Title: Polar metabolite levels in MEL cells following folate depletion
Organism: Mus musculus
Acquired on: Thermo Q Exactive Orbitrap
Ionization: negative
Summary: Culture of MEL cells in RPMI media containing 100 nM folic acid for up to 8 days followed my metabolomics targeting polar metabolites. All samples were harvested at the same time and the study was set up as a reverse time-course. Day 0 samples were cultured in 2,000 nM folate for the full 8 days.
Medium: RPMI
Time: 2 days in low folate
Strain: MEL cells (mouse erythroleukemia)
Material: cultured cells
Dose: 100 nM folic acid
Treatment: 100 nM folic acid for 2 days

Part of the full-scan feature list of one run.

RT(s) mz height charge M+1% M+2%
15 125.900 6.0e4 - - -
23 232.925 2.3e5 - - -
23 194.941 7.8e4 - - -
30 96.978 3.6e5 - - -
30 232.925 1.7e5 - - -
30 132.057 1.6e5 - - -
31 125.901 6.2e4 - - -
37 116.929 5.7e5 - - -
43 125.900 6.5e4 - - -
45 232.925 2.0e5 - - -
45 194.941 9.0e4 - - -
46 95.980 5.4e5 - - -
46 132.057 1.6e5 - - -
46 121.052 8.8e4 - - -
46 148.052 8.0e4 - - -
57 106.041 6.1e5 - - -
57 107.037 4.9e5 - - -
57 145.052 4.6e5 - - -
57 163.063 4.5e5 - - -
57 171.068 3.8e5 - - -
57 121.052 3.8e5 - - -
57 310.903 3.6e5 - - -
57 148.052 2.8e5 - - -
57 194.941 2.5e5 - - -
57 154.948 2.4e5 - - -
57 159.068 2.2e5 - - -
57 157.052 2.0e5 - - -
57 175.063 1.9e5 - - -
57 133.052 1.9e5 - - -
57 136.052 1.8e5 - - -
57 198.079 1.7e5 - - -
57 131.036 1.6e5 - - -
57 173.958 1.6e5 - - -
57 134.036 1.6e5 - - -
57 130.041 1.5e5 - - -
57 120.057 1.5e5 - - -
57 186.079 1.5e5 - - -
57 150.068 1.4e5 - - -
57 118.041 1.4e5 - - -
57 162.068 1.3e5 - - -
